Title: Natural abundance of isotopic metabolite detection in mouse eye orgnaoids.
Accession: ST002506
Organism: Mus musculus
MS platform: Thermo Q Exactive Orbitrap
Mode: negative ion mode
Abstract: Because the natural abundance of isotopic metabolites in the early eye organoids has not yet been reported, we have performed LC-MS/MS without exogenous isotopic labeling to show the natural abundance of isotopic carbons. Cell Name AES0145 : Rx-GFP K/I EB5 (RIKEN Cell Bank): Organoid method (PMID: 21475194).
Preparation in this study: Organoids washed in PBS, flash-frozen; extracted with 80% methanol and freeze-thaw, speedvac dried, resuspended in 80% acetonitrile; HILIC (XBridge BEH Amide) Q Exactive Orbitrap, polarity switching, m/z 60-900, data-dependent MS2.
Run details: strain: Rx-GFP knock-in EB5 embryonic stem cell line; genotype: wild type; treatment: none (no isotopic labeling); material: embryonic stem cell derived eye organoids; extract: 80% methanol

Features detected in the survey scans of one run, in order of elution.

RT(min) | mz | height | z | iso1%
10.52 | 304.8784 | 1.1e5 | - | -
10.52 | 157.0119 | 8.9e4 | - | -
10.52 | 95.0258 | 8.8e4 | - | -
10.55 | 318.0185 | 5.8e5 | - | -
10.55 | 214.0332 | 5.7e5 | - | -
10.55 | 186.0292 | 3.6e5 | - | -
10.55 | 130.0821 | 2.6e5 | - | -
10.55 | 436.0928 | 2.2e5 | - | -
10.55 | 646.0324 | 2.2e5 | - | -
10.55 | 518.0950 | 2.2e5 | - | -
10.55 | 564.0284 | 2.0e5 | - | -
10.55 | 290.0233 | 2.0e5 | - | -
10.55 | 187.0352 | 1.8e5 | - | -
10.55 | 116.0673 | 1.6e5 | - | -
10.55 | 380.0551 | 1.5e5 | - | -
10.55 | 186.1058 | 1.5e5 | - | -
10.55 | 273.0896 | 1.3e5 | - | -
10.55 | 462.0584 | 1.3e5 | - | -
10.55 | 185.7705 | 1.1e5 | - | -
10.58 | 213.0492 | 7.7e5 | - | -
10.58 | 313.0628 | 6.0e5 | - | -
10.58 | 400.0217 | 4.2e5 | - | -
10.58 | 448.0216 | 2.9e5 | - | -
10.58 | 694.0352 | 2.8e5 | - | -
10.58 | 163.9910 | 2.2e5 | - | -
10.58 | 251.0761 | 2.0e5 | - | -
10.58 | 104.0073 | 1.5e5 | - | -
10.58 | 219.0589 | 1.4e5 | - | -
10.58 | 372.0268 | 1.3e5 | - | -
10.58 | 117.0687 | 1.2e5 | - | -
10.58 | 243.0961 | 1.2e5 | - | -
10.58 | 764.1114 | 1.1e5 | - | -
10.60 | 477.0689 | 8.5e5 | 1 | 13
10.60 | 559.0735 | 8.4e5 | 1 | 17
10.60 | 395.0661 | 7.7e5 | - | -
10.60 | 641.0778 | 4.7e5 | 1 | 18
10.60 | 186.0300 | 4.1e5 | - | -
10.60 | 186.0470 | 3.7e5 | - | -
10.60 | 154.0115 | 3.5e5 | - | -
10.60 | 723.0818 | 3.5e5 | 1 | 37
10.60 | 530.0236 | 3.1e5 | - | -
10.60 | 172.0227 | 2.7e5 | - | -
10.60 | 445.0933 | 2.6e5 | - | -
10.60 | 612.0302 | 2.4e5 | - | -
10.60 | 106.0397 | 2.4e5 | - | -
10.60 | 805.0872 | 2.1e5 | - | -
10.60 | 260.5637 | 2.0e5 | - | -
10.60 | 691.1065 | 2.0e5 | - | -
10.60 | 281.0366 | 1.9e5 | - | -
10.60 | 258.0704 | 1.8e5 | - | -
10.60 | 322.1135 | 1.8e5 | - | -
10.60 | 366.0187 | 1.8e5 | - | -
10.60 | 728.0374 | 1.7e5 | - | -
10.60 | 544.0601 | 1.5e5 | - | -
10.60 | 114.0196 | 1.5e5 | - | -
10.60 | 186.0502 | 1.4e5 | - | -
10.60 | 165.0748 | 8.7e4 | - | -
10.60 | 153.8606 | 8.1e4 | - | -
10.60 | 157.1231 | 7.5e4 | - | -
10.63 | 161.9939 | 5.4e5 | - | -
10.63 | 263.0969 | 5.4e5 | - | -
10.63 | 363.0901 | 3.7e5 | - | -
10.63 | 186.0314 | 3.5e5 | - | -
10.63 | 104.0322 | 2.8e5 | - | -
10.63 | 482.0245 | 2.8e5 | - | -
10.63 | 776.0393 | 2.4e5 | - | -
10.63 | 609.0988 | 2.4e5 | - | -
10.63 | 271.5547 | 1.8e5 | - | -
10.63 | 257.1118 | 1.6e5 | - | -
10.63 | 104.0641 | 1.5e5 | - | -
10.63 | 462.1145 | 1.5e5 | - | -
10.63 | 440.1324 | 1.2e5 | - | -
10.66 | 155.0590 | 4.9e5 | - | -
10.66 | 230.5534 | 4.7e5 | - | -
10.66 | 154.0555 | 3.3e5 | - | -
10.66 | 527.0948 | 3.0e5 | - | -
10.66 | 341.0539 | 1.9e5 | - | -
10.66 | 484.0960 | 1.8e5 | - | -
10.66 | 212.0206 | 1.6e5 | - | -
10.66 | 185.9704 | 1.6e5 | - | -
10.66 | 454.0295 | 1.6e5 | - | -
10.66 | 90.0476 | 1.4e5 | - | -
10.66 | 186.1082 | 1.3e5 | - | -
10.66 | 104.0651 | 1.1e5 | - | -
10.66 | 129.9308 | 8.1e4 | - | -
10.66 | 232.0569 | 7.4e4 | - | -
10.68 | 434.0528 | 1.8e5 | - | -
10.68 | 175.0360 | 1.5e5 | - | -
10.68 | 385.0716 | 1.3e5 | - | -
10.68 | 566.1007 | 1.0e5 | - | -
10.71 | 331.1136 | 5.2e5 | - | -
10.71 | 842.0705 | 5.1e5 | - | -
10.71 | 266.0755 | 4.0e5 | - | -
10.71 | 586.0601 | 3.2e5 | - | -
10.71 | 113.0355 | 3.0e5 | - | -
10.71 | 137.0359 | 2.4e5 | - | -
10.71 | 702.0231 | 1.6e5 | - | -
10.71 | 122.0723 | 1.6e5 | - | -
10.71 | 166.0621 | 1.4e5 | - | -
10.71 | 144.0455 | 1.4e5 | - | -
10.71 | 154.2633 | 1.3e5 | - | -
10.71 | 620.0203 | 1.3e5 | - | -
10.71 | 139.0511 | 1.2e5 | - | -
10.71 | 729.0894 | 1.2e5 | - | -
10.71 | 110.0723 | 1.1e5 | - | -
10.71 | 116.0369 | 1.1e5 | - | -
10.74 | 646.0830 | 7.6e5 | 1 | 18
10.74 | 142.0224 | 3.0e5 | - | -
10.74 | 237.0621 | 2.0e5 | - | -
10.74 | 668.0636 | 1.8e5 | - | -
10.74 | 154.1132 | 1.7e5 | - | -
10.74 | 136.0516 | 1.6e5 | - | -
10.74 | 238.0697 | 1.4e5 | - | -
10.74 | 784.0269 | 1.3e5 | - | -
10.74 | 472.0379 | 1.3e5 | - | -
10.74 | 390.0342 | 1.3e5 | - | -
10.74 | 89.0343 | 1.1e5 | - | -
10.74 | 778.5564 | 1.0e5 | - | -
10.74 | 334.0497 | 1.0e5 | - | -
10.77 | 89.0471 | 2.9e5 | - | -
10.77 | 254.0337 | 1.4e5 | - | -
10.77 | 750.0711 | 1.3e5 | - | -
10.77 | 141.1062 | 9.7e4 | - | -
10.77 | 135.0509 | 8.7e4 | - | -
10.79 | 141.0609 | 1.0e6 | - | -
10.79 | 728.0873 | 4.1e5 | - | -
10.79 | 460.0575 | 3.7e5 | - | -
10.79 | 319.0717 | 2.7e5 | - | -
10.79 | 624.0667 | 2.6e5 | - | -
10.79 | 810.0915 | 2.6e5 | - | -
10.79 | 483.0769 | 2.4e5 | - | -
10.79 | 814.0494 | 1.7e5 | - | -
10.79 | 644.1310 | 1.7e5 | - | -
10.79 | 79.4521 | 1.3e5 | - | -
10.79 | 672.9720 | 1.2e5 | - | -
10.79 | 154.0117 | 1.2e5 | - | -
10.79 | 428.0222 | 1.1e5 | - | -
10.82 | 564.0786 | 9.5e5 | 1 | 23
10.82 | 302.5333 | 7.7e5 | 2 | 23
10.82 | 296.0515 | 7.7e5 | 1 | 15
10.82 | 316.1168 | 6.7e5 | 1 | 11
10.82 | 504.0558 | 6.6e5 | 1 | 18
10.82 | 378.0549 | 4.7e5 | - | -
10.82 | 542.0600 | 3.9e5 | - | -
10.82 | 710.0632 | 3.9e5 | - | -
10.82 | 154.0689 | 3.1e5 | - | -
10.82 | 562.1264 | 2.5e5 | - | -
10.82 | 401.0749 | 2.4e5 | - | -
10.82 | 732.0461 | 2.3e5 | - | -
10.82 | 480.1223 | 2.1e5 | - | -
10.82 | 706.0712 | 1.9e5 | - | -
10.82 | 242.0797 | 1.7e5 | - | -
10.82 | 788.0758 | 1.4e5 | - | -
10.82 | 356.0242 | 1.3e5 | - | -
10.82 | 469.0637 | 1.3e5 | - | -
10.82 | 438.0274 | 1.3e5 | - | -
10.82 | 446.9811 | 9.4e4 | - | -
10.82 | 209.9994 | 7.9e4 | - | -
10.85 | 628.0588 | 4.9e5 | - | -
10.85 | 606.0750 | 4.1e5 | - | -
10.85 | 156.0665 | 2.6e5 | - | -
10.85 | 130.0508 | 2.1e5 | - | -
10.85 | 112.9372 | 1.5e5 | - | -
10.85 | 764.5446 | 1.0e5 | - | -
10.85 | 244.1131 | 9.8e4 | - | -
10.85 | 322.9947 | 9.0e4 | - | -
10.85 | 308.0308 | 8.8e4 | - | -
10.85 | 526.0863 | 7.4e4 | - | -
10.87 | 821.0077 | 6.2e5 | - | -
10.87 | 180.0667 | 3.5e5 | - | -
10.87 | 398.1198 | 2.7e5 | - | -
10.87 | 305.0086 | 2.5e5 | - | -
10.87 | 130.0833 | 1.9e5 | - | -
10.87 | 256.0406 | 1.3e5 | - | -
10.87 | 404.9984 | 1.3e5 | - | -
10.87 | 223.1092 | 1.2e5 | - | -
10.87 | 554.0418 | 1.2e5 | - | -
10.87 | 510.0249 | 9.7e4 | - | -
10.87 | 304.4600 | 8.2e4 | - | -
10.87 | 387.8285 | 7.0e4 | - | -
10.90 | 492.9903 | 5.4e5 | - | -
10.90 | 223.0312 | 2.7e5 | - | -
10.90 | 768.0261 | 2.3e5 | - | -
10.90 | 116.0758 | 1.9e5 | - | -
10.90 | 346.0192 | 1.6e5 | - | -
10.90 | 144.0667 | 1.6e5 | - | -
10.90 | 135.0677 | 1.3e5 | - | -
10.90 | 138.0563 | 1.1e5 | - | -
10.90 | 727.5240 | 9.7e4 | - | -
10.90 | 140.6663 | 9.3e4 | - | -
10.90 | 79.4507 | 9.2e4 | - | -
10.90 | 343.0913 | 8.5e4 | - | -
10.90 | 181.0718 | 8.0e4 | - | -
10.90 | 140.9895 | 7.9e4 | - | -
10.90 | 386.8213 | 7.2e4 | - | -
10.93 | 410.9877 | 4.6e5 | - | -
10.93 | 130.0922 | 3.4e5 | - | -
10.93 | 305.0412 | 2.7e5 | - | -
10.93 | 756.0460 | 2.2e5 | - | -
10.93 | 651.0124 | 1.4e5 | - | -
